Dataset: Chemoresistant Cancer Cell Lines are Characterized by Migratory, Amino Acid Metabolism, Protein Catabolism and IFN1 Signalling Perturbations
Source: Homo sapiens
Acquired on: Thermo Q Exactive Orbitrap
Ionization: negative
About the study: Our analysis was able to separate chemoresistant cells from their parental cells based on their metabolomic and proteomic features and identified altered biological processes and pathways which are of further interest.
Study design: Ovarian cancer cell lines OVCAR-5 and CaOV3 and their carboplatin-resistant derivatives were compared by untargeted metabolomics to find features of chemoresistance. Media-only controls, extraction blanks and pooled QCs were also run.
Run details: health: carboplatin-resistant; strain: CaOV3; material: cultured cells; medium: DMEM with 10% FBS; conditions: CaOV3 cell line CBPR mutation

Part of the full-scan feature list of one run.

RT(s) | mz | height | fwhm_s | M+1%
938 | 299.8797 | 1.3e6 | 5 | -
938 | 472.7720 | 1.2e6 | 5 | -
938 | 279.9167 | 1.2e6 | 4 | -
938 | 447.7715 | 1.2e6 | 5 | -
938 | 692.6570 | 1.2e6 | 4 | -
938 | 475.7525 | 1.2e6 | 5 | -
938 | 444.7758 | 1.1e6 | 4 | -
938 | 494.7489 | 1.1e6 | 4 | -
938 | 384.8084 | 1.1e6 | 4 | -
938 | 499.7563 | 1.1e6 | 4 | -
938 | 503.7333 | 1.1e6 | 5 | -
938 | 357.8381 | 1.1e6 | 7 | -
938 | 412.7887 | 1.1e6 | 5 | -
938 | 495.7473 | 1.0e6 | 5 | -
938 | 415.7976 | 9.9e5 | 4 | -
938 | 359.8065 | 9.9e5 | 5 | -
938 | 388.7861 | 9.1e5 | 4 | -
938 | 202.9338 | 8.7e5 | 12 | -
938 | 390.7829 | 7.1e5 | 5 | -
938 | 506.7530 | 6.4e5 | 7 | -
938 | 690.6604 | 6.0e5 | 4 | -
938 | 97.9730 | 6.0e5 | 7 | -
938 | 414.7855 | 5.9e5 | 5 | -
938 | 446.7984 | 5.8e5 | 5 | -
939 | 574.7423 | 2.8e6 | 5 | -
939 | 576.7409 | 2.7e6 | 5 | -
939 | 452.8101 | 2.6e6 | 5 | -
939 | 510.7679 | 2.5e6 | 6 | -
939 | 634.6986 | 2.1e6 | 4 | -
939 | 440.7986 | 2.0e6 | 5 | -
939 | 183.9626 | 1.9e6 | 6 | -
939 | 436.7919 | 1.7e6 | 5 | -
939 | 680.7058 | 1.6e6 | 5 | -
939 | 416.7958 | 1.5e6 | 5 | -
939 | 512.7665 | 1.5e6 | 5 | -
939 | 390.8354 | 1.4e6 | 5 | -
939 | 614.7335 | 1.4e6 | 5 | -
939 | 522.7589 | 1.4e6 | 4 | -
939 | 570.7250 | 1.3e6 | 5 | -
939 | 383.8099 | 1.3e6 | 5 | -
939 | 437.7900 | 1.3e6 | 5 | -
939 | 682.7064 | 1.3e6 | 5 | -
939 | 441.7959 | 1.3e6 | 4 | -
939 | 498.7585 | 1.2e6 | 4 | -
939 | 387.8165 | 1.1e6 | 5 | -
939 | 417.7941 | 1.0e6 | 6 | -
939 | 388.8144 | 1.0e6 | 4 | -
939 | 281.9137 | 9.3e5 | 5 | -
939 | 407.8123 | 8.9e5 | 4 | -
939 | 490.7721 | 8.5e5 | 5 | -
939 | 722.6982 | 8.1e5 | 4 | -
939 | 345.8884 | 7.6e5 | 5 | -
939 | 348.8422 | 7.5e5 | 8 | -
940 | 518.7814 | 3.9e6 | 4 | -
940 | 450.8131 | 3.5e6 | 5 | -
940 | 172.8303 | 3.5e6 | 9 | -
940 | 168.8360 | 3.5e6 | 11 | -
940 | 622.7486 | 2.8e6 | 5 | -
940 | 494.8044 | 2.7e6 | 5 | -
940 | 220.9184 | 2.6e6 | 8 | -
940 | 556.7761 | 2.5e6 | 5 | -
940 | 382.8395 | 2.3e6 | 5 | -
940 | 388.8380 | 2.3e6 | 5 | -
940 | 496.7997 | 2.0e6 | 5 | -
940 | 558.7729 | 1.9e6 | 5 | -
940 | 174.8282 | 1.7e6 | 11 | -
940 | 728.7126 | 1.6e6 | 5 | -
940 | 438.8409 | 1.6e6 | 5 | -
940 | 624.7464 | 1.5e6 | 5 | -
940 | 435.8216 | 1.4e6 | 5 | -
940 | 662.7388 | 1.4e6 | 5 | -
940 | 434.8228 | 1.3e6 | 4 | -
940 | 319.8760 | 1.2e6 | 5 | -
940 | 664.7390 | 1.2e6 | 5 | -
940 | 328.8589 | 1.1e6 | 4 | -
940 | 378.8338 | 1.1e6 | 4 | -
940 | 487.3049 | 1.0e6 | 13 | -
940 | 484.7973 | 9.8e5 | 5 | -
940 | 241.9209 | 9.3e5 | 7 | -
940 | 414.8149 | 7.8e5 | 6 | -
940 | 451.8514 | 6.3e5 | 5 | -
940 | 436.8438 | 4.1e6 | 6 | -
940 | 330.8797 | 3.5e6 | 7 | -
940 | 604.7814 | 3.3e6 | 5 | -
940 | 500.8152 | 3.0e6 | 5 | -
940 | 414.8619 | 2.7e6 | 6 | -
940 | 381.8408 | 2.4e6 | 5 | -
940 | 710.7457 | 2.4e6 | 5 | -
940 | 372.8581 | 2.1e6 | 5 | -
940 | 566.7881 | 1.9e6 | 4 | -
940 | 224.9156 | 1.8e6 | 10 | -
940 | 287.9301 | 1.8e6 | 6 | -
940 | 776.7177 | 1.8e6 | 5 | -
940 | 138.8599 | 1.8e6 | 9 | -
940 | 221.9581 | 1.6e6 | 7 | -
940 | 712.7452 | 1.6e6 | 4 | -
940 | 542.8079 | 1.5e6 | 5 | -
940 | 129.0166 | 1.5e6 | 15 | -
940 | 406.8422 | 1.4e6 | 4 | -
940 | 606.7808 | 1.4e6 | 6 | -
940 | 327.9221 | 1.3e6 | 6 | -
940 | 425.8399 | 1.3e6 | 4 | -
940 | 730.7079 | 1.3e6 | 4 | -
940 | 373.8564 | 1.3e6 | 5 | -
940 | 487.8047 | 1.3e6 | 4 | -
940 | 264.9081 | 1.3e6 | 5 | -
940 | 402.8349 | 1.2e6 | 6 | -
940 | 416.8596 | 1.2e6 | 5 | -
940 | 478.8238 | 1.0e6 | 5 | -
940 | 433.8863 | 9.5e5 | 5 | -
940 | 222.9153 | 9.4e5 | 7 | -
940 | 332.8773 | 9.3e5 | 6 | -
940 | 320.8748 | 8.7e5 | 4 | -
940 | 90.0276 | 7.5e5 | 35 | -
940 | 407.8654 | 7.3e5 | 6 | -
940 | 173.0064 | 6.5e5 | 33 | -
941 | 405.8439 | 2.7e6 | 5 | -
941 | 344.8778 | 1.9e6 | 5 | -
941 | 418.8556 | 1.9e6 | 5 | -
941 | 377.8633 | 1.7e6 | 5 | -
941 | 670.7527 | 1.6e6 | 5 | -
941 | 247.9817 | 1.6e6 | 9 | -
941 | 816.7128 | 1.6e6 | 5 | -
941 | 131.9831 | 1.5e6 | 5 | -
941 | 323.8826 | 1.4e6 | 5 | -
941 | 513.8291 | 1.4e6 | 6 | -
941 | 393.8940 | 1.2e6 | 6 | -
941 | 365.8737 | 9.2e5 | 4 | -
941 | 694.7553 | 8.7e5 | 4 | -
941 | 491.8462 | 6.9e5 | 4 | -
941 | 182.9304 | 6.5e5 | 8 | -
942 | 343.8785 | 4.5e6 | 6 | -
942 | 376.8643 | 3.5e6 | 9 | -
942 | 396.8596 | 2.8e6 | 7 | 36
942 | 758.7527 | 2.3e6 | 11 | -
942 | 419.9177 | 2.0e6 | 8 | -
942 | 555.8105 | 1.8e6 | 5 | -
942 | 860.7000 | 1.3e6 | 5 | -
942 | 588.7917 | 8.0e5 | 6 | -
942 | 91.6364 | 6.1e5 | 7 | -
942 | 171.9757 | 6.1e5 | 5 | -
942 | 340.9449 | 5.7e5 | 15 | -
942 | 212.9990 | 5.6e5 | 6 | -
943 | 652.7851 | 4.2e6 | 12 | -
943 | 441.8984 | 3.8e6 | 10 | -
943 | 179.9888 | 3.7e6 | 9 | -
943 | 163.9997 | 3.4e6 | 8 | -
943 | 481.8911 | 3.4e6 | 8 | -
943 | 271.9374 | 2.8e6 | 16 | -
943 | 229.9712 | 2.4e6 | 10 | -
943 | 525.8814 | 1.8e6 | 11 | -
943 | 587.8564 | 1.5e6 | 9 | -
943 | 641.7738 | 9.2e5 | 6 | -
943 | 178.9934 | 8.0e5 | 8 | -
943 | 168.9727 | 7.6e5 | 25 | -
943 | 189.9789 | 7.4e5 | 4 | -
943 | 494.3746 | 6.8e5 | 5 | -
943 | 714.7536 | 6.6e5 | 6 | -
944 | 375.9278 | 4.2e6 | 9 | -
944 | 547.8638 | 3.1e6 | 8 | -
944 | 391.9170 | 2.8e6 | 9 | -
944 | 497.8815 | 2.1e6 | 10 | -
944 | 207.9893 | 1.8e6 | 11 | -
944 | 296.9064 | 1.7e6 | 42 | -
944 | 139.0010 | 1.3e6 | 9 | -
944 | 503.8997 | 1.1e6 | 9 | -
944 | 363.4064 | 8.2e5 | 7 | -
944 | 176.8170 | 8.2e5 | 13 | -
944 | 603.8447 | 8.1e5 | 9 | -
944 | 284.9579 | 7.1e5 | 7 | -
944 | 161.9936 | 7.0e5 | 5 | -
944 | 631.8417 | 6.9e5 | 5 | -
944 | 453.9176 | 6.9e5 | 4 | -
944 | 174.0881 | 6.7e5 | 7 | -
944 | 244.9649 | 6.5e5 | 7 | -
944 | 295.9427 | 6.1e5 | 5 | -
944 | 228.8940 | 5.9e5 | 12 | -
945 | 325.9453 | 3.2e6 | 9 | -
945 | 158.0069 | 3.1e6 | 10 | -
945 | 402.8705 | 3.0e6 | 35 | -
945 | 696.7770 | 2.8e6 | 19 | -
945 | 886.7252 | 2.6e6 | 16 | -
945 | 165.9730 | 2.1e6 | 23 | -
945 | 100.0014 | 1.9e6 | 13 | -
945 | 163.9632 | 1.3e6 | 44 | -
945 | 537.8723 | 1.2e6 | 7 | -
945 | 486.8541 | 1.1e6 | 26 | -
945 | 653.8255 | 8.9e5 | 10 | -
945 | 343.4104 | 8.3e5 | 4 | -
945 | 149.9863 | 7.9e5 | 7 | -
945 | 400.8131 | 7.4e5 | 6 | -
945 | 161.9758 | 7.2e5 | 16 | -
945 | 154.0095 | 7.1e5 | 6 | -
945 | 375.9014 | 6.6e5 | 8 | -
945 | 124.9715 | 5.8e5 | 14 | -
946 | 802.7408 | 4.2e6 | 19 | -
946 | 205.9655 | 3.3e6 | 23 | -
946 | 621.8138 | 3.0e6 | 26 | -
946 | 507.8342 | 2.7e6 | 33 | 48
946 | 431.9095 | 2.3e6 | 9 | -
